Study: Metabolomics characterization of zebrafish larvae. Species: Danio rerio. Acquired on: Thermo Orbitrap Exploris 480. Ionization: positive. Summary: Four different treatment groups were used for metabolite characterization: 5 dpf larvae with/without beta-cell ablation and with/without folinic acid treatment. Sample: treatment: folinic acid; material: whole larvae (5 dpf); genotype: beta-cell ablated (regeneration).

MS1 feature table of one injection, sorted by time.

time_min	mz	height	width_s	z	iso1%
7.24	210.062	1.0e5	3	-	-
7.24	548.816	9.7e4	3	2	60
7.24	429.234	9.5e4	5	-	-
7.24	273.123	8.7e4	3	-	-
7.24	604.283	8.4e4	3	-	-
7.25	362.085	7.5e5	5	-	-
7.25	358.197	3.5e5	5	-	-
7.25	551.245	3.2e5	4	-	-
7.25	190.107	2.9e5	5	-	-
7.25	187.108	2.4e5	4	-	-
7.25	725.168	1.6e5	3	-	-
7.25	550.241	1.6e5	3	-	-
7.25	361.082	1.4e5	4	-	-
7.25	215.103	1.1e5	4	-	-
7.25	346.111	8.9e4	5	-	-
7.25	419.200	7.9e4	3	-	-
7.25	303.133	7.8e4	3	-	-
7.25	731.182	7.7e4	3	-	-
7.26	186.076	7.2e5	4	1	8
7.26	628.137	7.1e5	4	-	-
7.26	383.122	4.7e5	4	-	-
7.26	625.116	3.6e5	3	-	-
7.26	362.193	3.6e5	4	-	-
7.26	176.031	3.2e5	4	-	-
7.26	414.127	2.7e5	6	-	-
7.26	184.027	2.6e5	3	-	-
7.26	394.141	2.4e5	4	-	-
7.26	393.137	2.2e5	4	-	-
7.26	336.135	2.2e5	4	-	-
7.26	723.152	2.1e5	3	-	-
7.26	627.135	1.9e5	5	-	-
7.26	195.100	1.9e5	4	-	-
7.26	398.141	1.9e5	4	-	-
7.26	343.198	1.6e5	5	-	-
7.26	630.071	1.5e5	4	-	-
7.26	375.115	1.2e5	4	-	-
7.26	146.075	1.2e5	5	-	-
7.26	213.160	1.1e5	5	-	-
7.26	168.065	9.9e4	3	-	-
7.26	422.123	9.1e4	3	-	-
7.27	214.163	7.3e5	5	-	-
7.27	173.021	6.5e5	3	-	-
7.27	98.984	5.2e5	3	-	-
7.27	324.059	5.2e5	4	-	-
7.27	453.235	4.6e5	3	-	-
7.27	276.144	4.5e5	4	-	-
7.27	121.081	4.1e5	7	-	-
7.27	174.015	3.7e5	4	-	-
7.27	213.111	3.0e5	4	-	-
7.27	245.113	2.1e5	4	-	-
7.27	75.076	2.0e5	7	-	-
7.27	532.262	1.9e5	4	-	-
7.27	297.108	1.9e5	4	-	-
7.27	227.103	1.8e5	7	-	-
7.27	272.161	1.8e5	6	-	-
7.27	432.084	1.7e5	5	-	-
7.27	499.281	1.5e5	4	2	53
7.27	134.118	1.3e5	7	-	-
7.27	302.171	1.3e5	4	-	-
7.27	391.182	1.3e5	4	-	-
7.27	415.058	1.3e5	6	-	-
7.27	427.061	1.2e5	5	-	-
7.27	452.232	1.1e5	3	-	-
7.27	334.161	1.1e5	7	-	-
7.27	191.042	1.1e5	3	-	-
7.27	144.066	9.6e4	5	-	-
7.27	255.065	8.9e4	3	-	-
7.28	379.181	5.9e5	5	-	-
7.28	615.155	5.4e5	4	1	23
7.28	265.085	4.5e5	4	-	-
7.28	227.167	4.3e5	5	-	-
7.28	375.188	3.8e5	5	1	17
7.28	84.044	3.4e5	3	-	-
7.28	130.086	3.0e5	5	-	-
7.28	335.064	2.5e5	4	-	-
7.28	174.149	2.4e5	7	-	-
7.28	262.086	2.2e5	5	-	-
7.28	176.113	2.1e5	5	-	-
7.28	284.080	2.0e5	4	-	-
7.28	414.235	1.6e5	5	-	-
7.28	146.027	1.3e5	5	-	-
7.28	260.087	1.2e5	4	-	-
7.28	191.103	9.7e4	3	-	-
7.28	111.092	8.1e4	9	-	-
7.29	299.100	7.6e5	4	1	12
7.29	176.092	2.8e5	4	-	-
7.29	248.113	2.6e5	5	-	-
7.29	174.124	2.2e5	4	-	-
7.29	269.161	1.9e5	6	-	-
7.29	303.159	1.9e5	3	-	-
7.29	213.054	1.8e5	4	-	-
7.29	349.054	1.7e5	5	-	-
7.29	325.043	1.5e5	3	-	-
7.29	359.072	1.4e5	3	-	-
7.29	164.074	1.1e5	4	-	-
7.29	361.172	1.1e5	5	-	-
7.31	246.145	7.2e5	5	-	-
7.31	186.059	5.4e5	5	-	-
7.31	326.208	5.0e5	7	-	-
7.31	343.098	4.8e5	4	-	-
7.31	363.076	4.2e5	5	-	-
7.31	243.080	3.8e5	4	-	-
7.31	689.300	3.3e5	5	1	30
7.31	318.106	3.1e5	4	-	-
7.31	212.114	2.8e5	5	-	-
7.31	327.106	2.4e5	3	-	-
7.31	432.209	2.3e5	3	-	-
7.31	641.224	1.9e5	3	-	-
7.31	547.104	1.8e5	4	-	-
7.31	483.121	1.7e5	3	-	-
7.31	168.036	1.6e5	4	-	-
7.31	489.135	1.5e5	3	-	-
7.31	303.092	1.5e5	3	-	-
7.31	146.051	1.4e5	3	-	-
7.31	179.048	1.4e5	4	-	-
7.31	330.073	1.4e5	3	-	-
7.31	80.280	1.3e5	3	-	-
7.31	398.203	1.3e5	5	-	-
7.31	231.098	1.0e5	7	-	-
7.32	143.081	2.8e5	4	-	-
7.32	217.118	1.5e5	14	-	-
7.32	177.087	1.5e5	6	-	-
7.32	530.145	1.5e5	3	-	-
7.32	79.024	1.4e5	4	-	-
7.32	427.191	1.0e5	3	-	-
7.32	170.081	1.0e5	9	-	-
7.33	531.149	6.1e5	4	-	-
7.33	743.188	4.6e5	4	-	-
7.33	322.107	2.5e5	5	-	-
7.33	576.146	1.9e5	3	-	-
7.33	155.081	1.6e5	3	-	-
7.33	742.185	1.5e5	3	-	-
7.33	730.164	1.5e5	3	-	-
7.33	131.034	1.2e5	6	-	-
7.33	294.155	9.6e4	6	-	-
7.34	194.033	7.0e5	5	-	-
7.34	149.058	6.2e5	5	-	-
7.34	675.283	4.9e5	5	-	-
7.34	175.071	4.8e5	6	-	-
7.34	249.999	4.4e5	5	-	-
7.34	245.161	4.1e5	5	-	-
7.34	216.014	3.6e5	7	-	-
7.34	445.061	3.1e5	4	-	-
7.34	845.151	2.4e5	3	-	-
7.34	601.134	2.3e5	7	-	-
7.34	88.051	2.1e5	5	-	-
7.34	309.129	2.0e5	5	-	-
7.34	268.104	1.8e5	8	-	-
7.34	570.132	1.4e5	3	-	-
7.35	405.010	7.1e5	9	-	-
7.35	234.025	5.7e5	5	-	-
7.35	195.017	5.7e5	6	-	-
7.35	584.089	3.5e5	7	-	-
7.35	194.118	3.1e5	7	-	-
7.35	475.144	2.7e5	4	-	-
7.35	624.258	2.3e5	5	-	-
7.35	469.130	2.1e5	5	-	-
7.35	162.112	2.1e5	5	-	-
7.35	106.062	1.8e5	5	-	-
7.35	364.107	1.6e5	4	-	-
7.35	405.068	1.4e5	3	-	-
7.35	654.093	1.4e5	3	-	-
7.35	123.980	1.3e5	6	-	-
7.35	258.061	1.2e5	5	-	-
7.35	461.035	9.8e4	3	-	-
7.36	639.073	4.6e5	5	-	-
7.36	304.067	3.5e5	5	-	-
7.36	262.129	2.1e5	3	-	-
7.36	537.168	1.7e5	3	-	-
7.36	133.905	9.9e4	8	-	-
7.37	725.219	3.7e5	5	-	-
7.37	198.097	2.5e5	6	-	-
7.37	533.113	2.4e5	5	-	-
7.37	276.071	1.5e5	7	-	-
7.37	122.996	1.3e5	5	-	-
7.37	115.070	1.3e5	7	-	-
7.37	512.176	1.2e5	3	-	-
7.37	817.325	1.2e5	3	-	-
7.38	731.180	2.3e5	4	-	-
7.38	247.166	1.4e5	6	-	-
7.40	342.105	7.5e5	5	-	-
7.40	182.109	6.5e5	5	-	-
7.40	76.038	6.4e5	5	-	-
7.40	135.089	6.2e5	5	-	-
7.40	705.260	5.3e5	3	-	-
7.40	605.285	4.5e5	4	-	-
7.40	105.035	4.4e5	5	-	-
7.40	105.037	3.5e5	5	-	-
7.40	135.085	2.7e5	5	-	-
7.40	285.136	2.6e5	4	-	-
7.40	373.171	2.5e5	5	-	-
7.40	76.037	2.4e5	5	-	-
7.40	82.053	2.1e5	25	-	-
7.40	238.038	1.8e5	4	-	-
7.40	75.787	1.5e5	5	-	-
7.40	239.117	1.5e5	6	-	-
7.40	455.225	1.3e5	7	-	-
7.40	88.078	1.1e5	3	-	-
7.41	300.136	4.2e5	4	-	-
7.41	325.129	3.5e5	5	-	-
7.41	704.256	2.7e5	3	-	-
7.41	247.094	2.7e5	15	-	-
7.41	267.125	2.6e5	5	-	-
7.41	369.100	2.6e5	3	-	-
7.41	442.053	2.2e5	8	-	-
7.41	769.317	1.9e5	3	-	-
7.41	412.113	1.2e5	3	-	-
7.41	406.013	1.2e5	7	-	-
7.42	416.034	6.5e5	8	-	-
7.42	244.137	5.0e5	4	-	-
7.42	85.076	3.8e5	7	-	-
7.42	406.160	3.0e5	5	-	-
7.42	144.066	2.9e5	5	-	-
7.42	417.161	2.5e5	3	-	-
7.42	228.115	2.1e5	7	-	-
7.42	486.126	1.9e5	3	-	-
7.42	346.160	1.9e5	3	-	-
7.42	245.077	1.6e5	3	-	-
7.42	252.054	1.5e5	3	-	-
7.42	360.140	1.5e5	3	-	-
7.42	320.145	1.3e5	4	-	-
7.42	340.081	1.3e5	3	-	-
7.42	310.114	1.2e5	3	-	-
7.42	363.199	1.2e5	5	-	-
7.42	224.059	1.1e5	3	-	-
7.42	603.372	9.5e4	3	-	-
7.42	332.184	9.4e4	3	-	-
7.43	219.116	7.3e5	7	-	-
7.43	263.087	7.3e5	3	-	-
7.43	384.129	7.1e5	7	-	-
7.43	276.119	6.9e5	4	1	10
7.43	249.108	6.7e5	4	-	-
7.43	771.130	5.4e5	3	-	-
7.43	416.048	5.3e5	5	-	-
7.43	289.157	5.3e5	3	-	-
7.43	248.088	4.8e5	5	-	-
7.43	268.069	4.4e5	3	-	-
7.43	184.044	4.3e5	3	-	-
7.43	88.039	4.2e5	4	-	-
7.43	433.060	4.1e5	5	-	-
7.43	260.133	4.1e5	3	-	-
7.43	379.084	3.9e5	3	-	-
7.43	398.204	3.6e5	3	-	-
7.43	324.059	3.5e5	6	-	-
7.43	474.104	3.4e5	3	-	-
7.43	414.885	3.4e5	4	-	-
7.43	495.025	3.3e5	4	-	-
7.43	811.146	3.3e5	3	-	-
7.43	512.051	3.2e5	5	-	-
7.43	350.120	3.0e5	3	-	-
7.43	191.093	3.0e5	3	-	-
7.43	744.084	2.8e5	3	-	-
7.43	572.215	2.7e5	3	-	-
7.43	306.076	2.6e5	3	-	-
7.43	249.072	2.6e5	3	-	-
7.43	171.096	2.5e5	3	-	-
7.43	444.032	2.4e5	7	-	-
7.43	247.057	2.2e5	4	-	-
7.43	335.076	2.2e5	4	-	-
7.43	353.106	2.1e5	4	-	-
7.43	286.099	2.1e5	3	-	-
7.43	338.076	2.1e5	4	-	-
7.43	720.316	2.0e5	3	-	-
7.43	422.037	1.9e5	7	-	-
7.43	318.096	1.8e5	2	-	-
7.43	545.149	1.8e5	3	-	-
7.43	719.039	1.7e5	3	-	-
7.43	770.127	1.7e5	3	-	-
7.43	201.087	1.6e5	3	-	-
7.43	402.110	1.6e5	3	-	-
7.43	348.083	1.5e5	3	-	-
7.43	491.199	1.5e5	3	-	-
7.43	288.154	1.5e5	2	-	-
7.43	364.065	1.4e5	3	-	-
7.43	516.096	1.4e5	3	-	-
7.43	288.141	1.4e5	3	-	-
7.43	248.124	1.4e5	3	-	-
7.43	306.130	1.3e5	4	-	-
7.43	280.964	1.3e5	3	-	-
7.43	116.034	1.2e5	5	-	-
7.43	564.179	1.2e5	3	-	-
7.43	174.015	1.1e5	3	-	-
7.43	174.112	1.1e5	5	-	-
7.43	352.103	9.7e4	3	-	-
7.43	362.172	9.6e4	4	-	-
7.43	291.055	8.1e4	3	-	-
7.44	690.161	7.1e5	5	-	-
7.44	255.134	6.4e5	4	-	-
7.44	139.055	5.7e5	5	-	-
7.44	219.005	5.0e5	4	-	-
7.44	275.160	3.8e5	5	-	-
7.44	237.016	3.7e5	4	-	-
7.44	144.982	3.6e5	7	-	-
7.44	186.016	3.2e5	4	-	-
7.44	273.037	2.9e5	4	-	-
7.44	279.065	2.5e5	4	-	-
7.44	336.127	2.4e5	3	-	-
7.44	357.934	2.3e5	5	-	-
7.44	507.027	2.3e5	5	-	-
7.44	689.157	2.0e5	4	-	-
7.44	76.908	1.9e5	4	-	-
7.44	109.028	1.8e5	4	-	-
7.44	204.087	1.8e5	6	-	-
7.44	124.039	1.7e5	5	-	-
7.44	430.862	1.7e5	3	-	-
7.44	258.154	1.7e5	3	-	-
7.44	146.980	1.7e5	5	-	-
7.44	259.145	1.6e5	3	-	-
7.44	73.791	1.6e5	3	-	-
7.44	332.562	1.4e5	4	-	-
7.44	84.081	1.3e5	66	-	-
7.44	373.912	1.2e5	5	-	-
7.44	394.074	1.2e5	3	-	-
7.44	319.154	1.1e5	3	-	-
7.45	320.157	4.9e5	4	-	-
7.45	425.177	2.6e5	7	-	-
7.45	146.064	2.2e5	7	-	-
7.45	275.935	1.6e5	7	-	-
7.45	191.066	1.3e5	3	-	-
7.45	360.207	1.3e5	5	-	-
7.45	322.124	9.5e4	6	-	-
7.46	249.047	4.7e5	5	-	-
7.46	131.069	4.2e5	7	-	-
7.46	158.129	3.9e5	9	-	-
7.46	161.038	3.9e5	5	-	-
7.46	231.098	3.1e5	5	-	-
7.46	126.022	2.7e5	4	-	-
7.46	274.125	2.3e5	4	-	-
7.46	241.119	1.7e5	3	-	-
7.46	92.016	1.6e5	3	-	-
7.46	222.001	1.5e5	7	-	-
7.46	725.926	1.5e5	4	-	-
7.46	133.059	1.5e5	3	-	-
7.46	129.066	1.4e5	5	-	-
7.46	617.023	1.2e5	3	-	-
7.46	303.048	1.0e5	4	-	-
7.46	292.114	9.9e4	5	-	-
7.46	160.060	9.5e4	3	-	-
7.46	259.957	8.9e4	5	-	-
7.46	223.054	8.5e4	4	-	-
7.46	317.166	8.5e4	4	-	-
7.46	152.057	8.3e4	10	-	-
7.46	263.028	8.1e4	3	-	-
7.46	199.091	7.7e4	5	-	-
7.47	231.036	6.8e5	4	-	-
7.47	221.037	6.1e5	5	-	-
7.47	262.103	5.7e5	5	-	-
7.47	189.123	5.5e5	3	-	-
7.47	529.970	5.4e5	5	1	26
7.47	284.084	5.3e5	4	-	-
7.47	193.082	5.0e5	3	-	-
7.47	287.064	4.9e5	5	-	-
7.47	522.019	4.9e5	5	-	-
7.47	316.150	4.5e5	4	-	-
7.47	207.005	4.1e5	4	-	-
7.47	267.057	3.3e5	5	-	-
7.47	489.115	3.2e5	3	-	-
7.47	246.108	3.2e5	3	-	-
7.47	98.984	3.0e5	5	-	-
7.47	570.999	2.9e5	5	1	32
7.47	127.039	2.8e5	4	-	-
7.47	627.949	2.4e5	5	1	34
7.47	123.055	2.4e5	7	-	-
7.47	221.077	2.2e5	5	-	-
7.47	213.025	2.2e5	4	-	-
7.47	344.086	2.1e5	3	-	-
7.47	692.285	2.1e5	3	-	-
7.47	190.119	1.7e5	5	-	-
7.47	378.151	1.6e5	6	-	-
7.47	106.086	1.5e5	3	-	-
7.47	285.119	1.5e5	7	-	-
7.47	283.019	1.4e5	5	-	-
7.47	199.144	1.4e5	3	-	-
7.47	314.171	1.3e5	5	-	-
7.47	370.057	1.3e5	3	-	-
7.47	413.124	1.3e5	4	-	-
7.47	447.112	1.2e5	4	-	-
7.47	224.128	1.2e5	7	-	-
7.47	294.181	1.1e5	4	-	-
7.47	160.097	1.1e5	6	-	-
7.47	544.990	1.1e5	5	-	-
7.47	360.080	1.1e5	5	-	-
7.47	234.108	1.1e5	3	-	-
7.47	525.028	1.1e5	4	-	-
7.47	124.024	1.1e5	12	-	-
7.47	152.049	1.0e5	4	-	-
7.47	99.092	1.0e5	39	-	-
7.47	768.033	1.0e5	3	-	-
7.47	258.120	9.6e4	4	-	-
7.47	545.958	9.2e4	5	-	-
7.47	201.123	9.2e4	5	-	-
7.47	244.093	8.7e4	3	-	-
7.47	148.043	8.4e4	4	-	-
7.47	177.958	8.4e4	4	-	-
7.47	312.192	8.3e4	5	-	-
7.47	240.012	8.1e4	3	-	-
7.49	252.144	3.8e5	6	-	-
7.49	164.093	3.7e5	6	-	-
7.49	447.068	3.6e5	5	-	-
7.49	199.999	2.0e5	12	-	-
